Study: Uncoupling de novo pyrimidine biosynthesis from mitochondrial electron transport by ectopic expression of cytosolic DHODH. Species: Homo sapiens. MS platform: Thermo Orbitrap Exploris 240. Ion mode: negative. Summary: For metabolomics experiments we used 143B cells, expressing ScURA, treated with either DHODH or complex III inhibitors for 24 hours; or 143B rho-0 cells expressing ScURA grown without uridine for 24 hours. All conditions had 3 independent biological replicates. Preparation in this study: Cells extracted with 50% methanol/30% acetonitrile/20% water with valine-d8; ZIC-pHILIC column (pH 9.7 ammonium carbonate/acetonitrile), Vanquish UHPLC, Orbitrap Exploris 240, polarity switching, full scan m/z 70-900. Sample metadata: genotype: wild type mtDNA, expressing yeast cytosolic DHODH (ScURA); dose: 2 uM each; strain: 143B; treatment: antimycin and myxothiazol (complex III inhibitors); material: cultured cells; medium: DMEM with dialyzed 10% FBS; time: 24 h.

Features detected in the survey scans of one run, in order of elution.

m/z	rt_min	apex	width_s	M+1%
146.046	7.55	9.5e5	4	-
61.000	7.55	6.0e5	4	-
145.056	7.55	2.7e5	13	-
329.062	7.55	2.3e5	19	-
237.134	7.55	2.2e5	14	-
199.000	7.55	2.0e5	12	-
185.082	7.56	2.8e5	41	-
109.041	7.56	1.9e5	11	-
346.055	7.58	1.2e6	11	-
493.119	7.58	9.3e5	8	-
60.009	7.58	3.3e5	18	-
249.055	7.58	2.7e5	9	-
329.087	7.58	2.7e5	11	-
475.146	7.58	2.0e5	10	-
147.030	7.58	1.5e5	12	-
146.059	7.59	9.2e5	12	-
199.170	7.59	8.2e5	21	-
495.115	7.59	4.8e5	6	-
508.065	7.59	3.5e5	12	-
173.045	7.59	1.5e5	18	-
165.019	7.59	1.4e5	8	-
319.027	7.61	5.8e5	7	-
347.050	7.61	3.8e5	10	-
184.961	7.61	2.7e5	13	-
101.072	7.61	2.2e5	7	-
243.039	7.61	2.0e5	15	-
167.044	7.62	6.5e5	21	-
226.863	7.62	5.4e5	20	-
73.567	7.62	3.3e5	10	-
82.030	7.62	3.2e5	34	-
228.099	7.62	2.5e5	8	-
165.041	7.62	1.9e5	14	-
147.066	7.64	8.6e5	10	-
830.152	7.64	5.4e5	16	-
96.977	7.64	2.7e5	11	-
121.030	7.64	1.7e5	8	-
76.970	7.65	5.5e5	15	-
76.519	7.65	2.7e5	8	-
296.942	7.65	2.3e5	6	-
321.087	7.67	7.2e5	9	-
